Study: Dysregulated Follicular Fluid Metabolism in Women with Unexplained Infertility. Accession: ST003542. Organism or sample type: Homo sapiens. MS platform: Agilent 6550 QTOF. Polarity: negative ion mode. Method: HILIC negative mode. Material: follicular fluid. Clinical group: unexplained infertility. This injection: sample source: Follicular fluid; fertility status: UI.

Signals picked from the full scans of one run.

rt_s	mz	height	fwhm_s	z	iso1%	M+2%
240	679.0126	1.1e3	78	-	-	-
240	898.5704	1.1e3	21	-	-	-
240	261.0031	9.9e2	46	-	-	-
246	137.0309	1.6e3	36	-	-	-
246	489.2729	1.6e3	83	-	-	-
246	861.0251	1.6e3	122	-	-	-
246	829.0216	1.6e3	97	-	-	-
246	981.0341	1.6e3	154	-	-	-
246	807.0201	1.4e3	65	-	-	-
246	863.0226	1.4e3	56	-	-	-
246	753.0184	1.2e3	138	-	-	-
246	645.0130	1.1e3	51	-	-	-
246	653.0171	1.0e3	36	-	-	-
251	903.5764	2.6e3	47	1	58	-
251	873.6470	2.3e3	21	-	-	-
251	483.3625	1.8e3	61	-	-	-
251	961.0322	1.5e3	152	-	-	-
251	779.0230	1.5e3	87	-	-	-
251	793.0227	1.4e3	100	-	-	-
251	901.0244	1.4e3	82	-	-	-
251	885.0249	1.3e3	74	-	-	-
251	695.0132	1.3e3	57	-	-	-
251	795.0209	1.3e3	120	-	-	-
251	733.0176	1.3e3	88	-	-	-
251	745.0164	1.3e3	92	-	-	-
251	697.0116	1.1e3	37	-	-	-
251	874.0312	9.7e2	45	-	-	-
257	897.5499	2.8e3	19	-	-	-
257	861.6567	2.6e3	32	-	-	-
257	853.6382	2.6e3	26	-	-	-
257	269.2083	2.5e3	20	-	-	-
257	827.6182	2.2e3	19	-	-	-
257	585.3443	1.9e3	28	-	-	-
257	783.6273	1.8e3	36	-	-	-
257	805.5764	1.7e3	61	-	-	-
257	965.0380	1.5e3	56	-	-	-
257	687.0134	1.2e3	78	-	-	-
257	625.0073	1.0e3	37	-	-	-
261	743.5972	2.9e3	30	-	-	-
261	817.6328	2.9e3	25	-	-	-
261	211.9990	2.7e3	41	-	-	-
261	933.6012	2.4e3	25	-	-	-
261	915.6111	2.1e3	19	-	-	-
261	530.9630	1.9e3	30	-	-	-
261	854.5803	1.2e3	31	-	-	-
261	785.0187	1.2e3	103	-	-	-
261	954.0337	1.2e3	51	-	-	-
261	691.0232	1.1e3	28	-	-	-
261	896.0346	1.0e3	41	-	-	-
266	778.5605	2.8e3	25	1	74	-
266	514.3029	2.1e3	41	-	-	-
266	680.1570	1.8e3	31	-	-	-
266	943.6379	1.6e3	19	-	-	-
266	749.0210	1.4e3	61	-	-	-
266	833.0221	1.3e3	97	-	-	-
266	854.0254	1.1e3	38	-	-	-
266	876.0316	1.0e3	25	-	-	-
271	816.4622	2.2e3	19	-	-	-
271	688.1881	2.2e3	18	-	-	-
271	678.1583	1.6e3	26	-	-	-
271	851.0242	1.4e3	155	-	-	-
271	827.5536	1.3e3	72	-	-	-
276	582.3162	2.6e3	23	-	-	-
276	588.9513	2.5e3	31	-	-	-
276	634.2552	2.5e3	28	-	-	-
276	630.2338	2.1e3	28	-	-	-
280	628.2270	1.9e3	23	-	-	-
284	537.3248	2.6e3	17	-	-	-
284	608.3112	2.5e3	20	-	-	-
284	137.0224	2.1e3	38	-	-	-
288	763.5468	1.9e3	15	-	-	-
288	829.5637	1.2e3	29	-	-	-
291	794.5303	2.2e3	40	-	-	-
291	430.9725	2.0e3	19	-	-	-
291	511.3935	1.7e3	22	-	-	-
291	751.0191	1.5e3	90	-	-	-
291	990.0389	1.0e3	54	-	-	-
295	509.3771	2.4e3	19	-	-	-
295	959.0396	2.0e3	127	-	-	-
295	915.0342	2.0e3	135	-	-	-
295	973.0367	2.0e3	133	1	70	-
295	971.0400	1.9e3	69	-	-	-
295	997.0416	1.9e3	121	-	-	-
295	965.0312	1.8e3	53	-	-	-
295	831.0284	1.8e3	185	-	-	-
295	793.5290	1.8e3	49	-	-	-
295	941.0311	1.7e3	126	-	-	-
295	784.0304	1.5e3	29	-	-	-
295	950.0455	1.4e3	54	-	-	-
295	848.0303	1.3e3	15	-	-	-
295	720.0235	1.2e3	11	-	-	-
295	643.0156	1.0e3	21	-	-	-
297	483.3631	2.4e3	15	-	-	-
297	889.0336	2.0e3	111	-	-	-
297	947.0384	2.0e3	118	1	66	96
297	983.0407	2.0e3	133	1	66	96
297	993.0430	1.9e3	108	1	71	-
297	935.0359	1.9e3	115	-	-	-
297	841.0313	1.9e3	136	-	-	-
297	963.0389	1.9e3	91	-	-	-
297	955.0366	1.9e3	135	-	-	-
297	967.0358	1.9e3	148	1	76	97
297	827.0256	1.8e3	93	1	77	-
297	799.0252	1.7e3	142	-	-	-
297	825.0287	1.7e3	193	-	-	-
297	797.0220	1.6e3	179	-	-	-
297	912.0441	1.5e3	39	-	-	-
297	771.0227	1.5e3	62	-	-	-
297	854.0411	1.4e3	48	-	-	-
297	988.0467	1.4e3	54	-	-	-
297	836.0361	1.4e3	49	-	-	-
297	693.0178	1.4e3	56	-	-	-
297	928.0413	1.4e3	72	-	-	-
297	748.0284	1.3e3	45	-	-	-
297	992.0467	1.3e3	45	-	-	-
297	898.0334	1.3e3	16	-	-	-
297	976.0484	1.3e3	67	-	-	-
299	979.0400	2.2e3	97	1	60	90
299	811.0303	1.9e3	133	1	74	-
299	943.0384	1.9e3	118	1	67	98
299	937.0359	1.9e3	103	1	78	104
299	789.0260	1.9e3	147	1	72	-
299	989.0405	1.8e3	115	-	-	-
299	759.0301	1.8e3	57	-	-	-
299	817.0283	1.8e3	178	-	-	-
299	833.0331	1.7e3	49	-	-	-
299	699.0162	1.6e3	121	-	-	-
299	978.0419	1.5e3	54	-	-	-
299	535.3940	1.5e3	19	-	-	-
299	697.0211	1.5e3	106	-	-	-
299	749.0202	1.4e3	27	-	-	-
299	595.0168	1.3e3	39	-	-	-
299	671.0186	1.3e3	35	-	-	-
299	675.0157	1.3e3	113	-	-	-
299	758.0333	1.3e3	35	-	-	-
299	647.0166	1.2e3	72	-	-	-
299	716.0255	1.2e3	49	-	-	-
299	682.0216	1.1e3	35	-	-	-
299	668.0269	1.1e3	32	-	-	-
299	630.0144	8.7e2	23	-	-	-
300	995.0423	2.1e3	105	1	68	-
300	865.0356	2.0e3	106	1	87	90
300	903.0358	2.0e3	121	-	-	-
300	931.0365	1.9e3	145	-	-	-
300	863.0362	1.9e3	118	-	-	-
300	913.0347	1.9e3	161	-	-	-
300	881.0335	1.8e3	142	-	-	-
300	895.0328	1.8e3	133	-	-	-
300	845.0334	1.8e3	84	-	-	-
300	873.0336	1.8e3	145	1	82	102
300	723.0238	1.8e3	98	-	-	-
300	899.0379	1.8e3	46	1	76	96
300	957.0401	1.8e3	189	1	79	-
300	801.0304	1.8e3	29	-	-	-
300	859.0335	1.7e3	79	1	82	105
300	689.0198	1.6e3	82	-	-	-
300	162.0168	1.5e3	65	-	-	-
300	457.3467	1.5e3	8	-	-	-
300	844.0369	1.5e3	57	-	-	-
300	774.0327	1.5e3	54	-	-	-
300	792.0336	1.4e3	46	-	-	-
300	782.0311	1.4e3	39	-	-	-
300	591.0090	1.4e3	35	-	-	-
300	639.0128	1.3e3	46	-	-	-
300	714.0262	1.3e3	45	-	-	-
300	116.9937	1.3e3	63	-	-	-
300	730.0268	1.2e3	60	-	-	-
300	674.0283	1.1e3	38	-	-	-
300	589.4417	1.1e3	7	-	-	-
302	249.0344	2.7e3	54	-	-	-
302	380.9742	2.1e3	24	-	-	-
302	905.0339	2.1e3	105	1	70	83
302	897.0358	2.0e3	120	-	-	-
302	851.0334	2.0e3	53	1	59	-
302	885.0359	2.0e3	56	-	-	-
302	969.0502	1.9e3	33	1	71	-
302	975.0413	1.9e3	130	-	-	-
302	837.0313	1.9e3	133	1	70	-
302	927.0369	1.9e3	133	-	-	-
302	819.0283	1.8e3	127	1	70	93
302	775.0220	1.8e3	115	-	-	-
302	709.0222	1.7e3	52	1	71	81
302	763.0276	1.7e3	87	-	-	-
302	705.0251	1.7e3	70	1	65	91
302	847.0281	1.7e3	175	-	-	-
302	717.0219	1.6e3	100	1	69	-
302	273.0710	1.6e3	30	-	-	-
302	779.0309	1.6e3	37	-	-	-
302	743.0242	1.6e3	89	-	-	-
302	894.0420	1.5e3	61	-	-	-
302	265.0890	1.5e3	27	-	-	-
302	778.0351	1.5e3	54	-	-	-
302	659.0204	1.5e3	42	-	-	-
302	850.0365	1.5e3	63	-	-	-
302	848.0409	1.5e3	30	-	-	-
302	641.0230	1.4e3	33	-	-	-
302	794.0337	1.4e3	64	-	-	-
302	998.0514	1.4e3	23	-	-	-
302	780.0280	1.4e3	35	-	-	-
302	814.0327	1.4e3	47	-	-	-
302	926.0442	1.4e3	45	-	-	-
302	810.0366	1.3e3	42	-	-	-
302	770.0272	1.2e3	35	-	-	-
302	565.4405	1.2e3	21	-	-	-
302	684.0219	1.1e3	24	-	-	-
302	816.5206	1.1e3	12	-	-	-
302	587.0165	1.1e3	42	-	-	-
303	961.0436	2.3e3	46	1	73	-
303	877.0332	2.0e3	114	-	-	-
303	951.0392	1.9e3	114	-	-	-
303	887.0329	1.8e3	186	-	-	-
303	557.3179	1.8e3	12	-	-	-
303	807.0305	1.7e3	69	-	-	-
303	793.0337	1.7e3	57	-	-	-
303	193.0325	1.6e3	39	-	-	-
303	857.0295	1.6e3	155	-	-	-
303	683.0200	1.6e3	143	-	-	-
303	832.0332	1.6e3	54	-	-	-
303	761.0273	1.6e3	65	-	-	-
303	651.0156	1.5e3	41	-	-	-
303	715.0248	1.5e3	65	-	-	-
303	677.0194	1.5e3	137	-	-	-
303	966.0427	1.4e3	45	-	-	-
303	934.0451	1.4e3	40	-	-	-
303	746.0299	1.4e3	52	-	-	-
303	764.0292	1.3e3	39	-	-	-
303	960.0436	1.3e3	110	-	-	-
303	645.0214	1.3e3	35	-	-	-
303	842.0391	1.3e3	42	-	-	-
303	633.0183	1.3e3	26	-	-	-
303	661.0154	1.3e3	45	-	-	-
303	712.0290	1.3e3	46	-	-	-
303	698.0264	1.1e3	31	-	-	-
303	640.0195	1.1e3	38	-	-	-
303	567.0131	1.0e3	46	-	-	-
306	507.3623	2.6e3	10	-	-	-
306	481.3461	2.4e3	13	-	-	-
306	929.0395	2.0e3	57	1	76	-
306	891.0329	2.0e3	109	1	70	86
306	987.0423	2.0e3	114	-	-	-
306	101.0586	1.9e3	12	-	-	-
306	917.0357	1.9e3	135	1	68	104
306	999.0479	1.9e3	36	-	-	-
306	909.0354	1.8e3	183	1	73	101
306	771.0310	1.8e3	31	1	78	-
306	725.0191	1.7e3	130	1	70	-
306	823.0302	1.7e3	133	-	-	-
306	921.0395	1.7e3	76	1	77	-
306	904.0406	1.6e3	63	-	-	-
306	785.0293	1.6e3	93	-	-	-
306	737.0222	1.6e3	138	-	-	-
306	747.0232	1.6e3	130	-	-	-
306	783.0270	1.6e3	38	-	-	-
306	663.0172	1.6e3	73	-	-	-
306	721.0258	1.6e3	82	-	-	-
306	768.0370	1.6e3	35	-	-	-
306	657.0183	1.5e3	79	-	-	-
306	786.0344	1.5e3	49	-	-	-
306	946.0441	1.5e3	60	-	-	-
306	840.0379	1.4e3	45	-	-	-
306	623.0175	1.3e3	76	-	-	-
306	645.0135	1.3e3	29	-	-	-
306	936.0439	1.3e3	63	-	-	-
306	651.0242	1.3e3	43	-	-	-
306	750.0343	1.3e3	27	-	-	-
306	856.0394	1.3e3	84	-	-	-
306	722.0277	1.3e3	34	-	-	-
306	884.0413	1.3e3	38	-	-	-
306	607.0163	1.2e3	39	-	-	-
306	563.0107	1.2e3	13	-	-	-
306	611.0157	1.2e3	36	-	-	-
306	696.0253	1.1e3	45	-	-	-
306	692.0253	1.1e3	20	-	-	-
306	700.0303	1.1e3	32	-	-	-
306	690.0237	1.0e3	27	-	-	-
309	773.0274	2.0e3	115	-	-	-
309	795.0318	1.8e3	45	1	68	105
309	829.0361	1.8e3	60	-	-	-
309	775.0351	1.8e3	33	-	-	-
309	803.0284	1.8e3	142	1	77	106
309	813.0322	1.8e3	72	-	-	-
309	809.0339	1.7e3	76	-	-	-
309	733.0284	1.7e3	56	1	64	-
309	815.0357	1.7e3	34	-	-	-
309	529.2445	1.7e3	34	-	-	-
309	739.0275	1.7e3	84	1	71	-
309	767.0250	1.7e3	178	1	73	99
309	719.0209	1.6e3	100	-	-	-
309	681.0217	1.6e3	49	-	-	-
309	713.0208	1.6e3	142	-	-	-
309	886.0412	1.6e3	51	-	-	-
309	852.0424	1.5e3	33	-	-	-
309	669.0190	1.5e3	53	-	-	-
309	990.0522	1.4e3	38	-	-	-
309	858.0458	1.4e3	27	-	-	-
309	826.0362	1.4e3	53	-	-	-
309	964.0484	1.3e3	38	-	-	-
309	631.0122	1.3e3	76	-	-	-
309	932.0400	1.3e3	62	-	-	-
309	954.0484	1.3e3	30	-	-	-
309	589.0128	1.3e3	13	-	-	-
309	672.0297	1.2e3	14	-	-	-
309	635.0174	1.2e3	28	-	-	-
309	643.0121	1.2e3	12	-	-	-
309	603.0178	1.1e3	49	-	-	-
309	579.0099	9.2e2	32	-	-	-
311	132.8651	2.0e3	51	-	-	-
311	871.0393	2.0e3	34	1	74	-
311	755.0261	1.9e3	114	-	-	-
311	869.0339	1.9e3	110	-	-	-
311	843.0385	1.8e3	34	-	-	-
311	757.0292	1.8e3	30	-	-	-
311	777.0271	1.8e3	140	-	-	-
311	787.0272	1.8e3	115	1	73	-
311	835.0264	1.7e3	233	-	-	-
311	687.0221	1.6e3	42	-	-	-
311	914.0434	1.6e3	42	-	-	-
311	695.0236	1.5e3	57	-	-	-
311	924.0437	1.5e3	46	-	-	-
311	655.0180	1.5e3	57	-	-	-
311	749.0278	1.5e3	33	-	-	-
311	134.8919	1.5e3	27	-	-	-
311	896.0435	1.5e3	33	-	-	-
311	916.0421	1.5e3	73	-	-	-
311	952.0479	1.5e3	54	-	-	-
311	667.0222	1.4e3	49	-	-	-
311	724.0275	1.4e3	41	-	-	-
311	508.0431	1.3e3	27	-	-	-
311	699.0249	1.3e3	33	-	-	-
311	890.0479	1.3e3	21	-	-	-
311	760.0331	1.3e3	46	-	-	-
311	728.0311	1.3e3	33	-	-	-
311	625.0132	1.2e3	37	-	-	-
311	762.0326	1.2e3	46	-	-	-
311	732.0287	1.2e3	37	-	-	-
311	549.0060	1.2e3	25	-	-	-
311	599.0146	1.2e3	46	-	-	-
311	708.0312	1.1e3	41	-	-	-
311	531.0074	1.1e3	16	-	-	-
313	799.0362	2.0e3	32	1	69	-
313	781.0293	1.8e3	48	-	-	-
313	855.0331	1.8e3	149	-	-	-
313	879.0332	1.8e3	153	1	82	-
313	791.0284	1.7e3	150	-	-	-
313	751.0305	1.7e3	33	1	76	96
313	783.0331	1.5e3	24	-	-	-
313	846.0395	1.5e3	56	-	-	-
313	673.0240	1.5e3	24	-	-	-
313	834.0376	1.4e3	46	-	-	-
313	882.0422	1.4e3	36	-	-	-
313	984.0540	1.4e3	34	-	-	-
313	920.0430	1.4e3	100	-	-	-
313	173.0055	1.3e3	25	-	-	-
313	966.0556	1.2e3	21	-	-	-
313	942.0476	1.2e3	60	-	-	-
313	818.0309	1.2e3	45	-	-	-
313	700.0216	1.1e3	31	-	-	-
313	619.0214	1.1e3	28	-	-	-
313	545.0067	1.0e3	18	-	-	-
313	676.0247	1.0e3	30	-	-	-
313	680.0258	1.0e3	36	-	-	-
316	134.8628	2.5e3	38	-	-	-
316	765.0272	1.9e3	142	-	-	-
316	735.0262	1.7e3	76	1	74	-
316	849.0291	1.7e3	204	-	-	-
316	701.0269	1.6e3	45	-	-	-
316	649.0189	1.5e3	46	-	-	-
316	694.0224	1.4e3	32	-	-	-
316	617.0158	1.4e3	42	-	-	-
316	742.0336	1.4e3	37	-	-	-
316	663.0234	1.3e3	24	-	-	-
316	744.0305	1.3e3	28	-	-	-
316	940.0508	1.3e3	34	-	-	-
316	637.0149	1.3e3	82	-	-	-
316	824.0393	1.3e3	33	-	-	-
316	776.0314	1.3e3	49	-	-	-
316	635.0234	1.2e3	45	-	-	-
316	738.0294	1.2e3	40	-	-	-
316	716.0354	1.0e3	24	-	-	-
316	678.0236	9.8e2	24	-	-	-
320	438.9624	2.6e3	11	-	-	-
320	169.0114	2.4e3	39	-	-	-
320	330.9780	1.8e3	22	-	-	-
320	816.0381	1.6e3	51	-	-	-
320	685.0241	1.6e3	42	1	68	-
320	915.0477	1.5e3	29	-	-	-
320	727.0242	1.5e3	70	-	-	-
320	864.0450	1.5e3	31	-	-	-
320	193.8121	1.5e3	24	-	-	-
320	963.0472	1.4e3	27	-	-	-
320	627.0175	1.4e3	54	-	-	-
320	653.0243	1.4e3	33	-	-	-
320	609.0186	1.4e3	42	-	-	-
320	661.0245	1.4e3	21	-	-	-
320	693.0277	1.3e3	17	-	-	-
320	621.0150	1.3e3	36	-	-	-
320	814.0397	1.3e3	32	-	-	-
320	601.0151	1.3e3	45	-	-	-
320	633.0243	1.2e3	24	-	-	-
320	688.0329	1.2e3	20	-	-	-
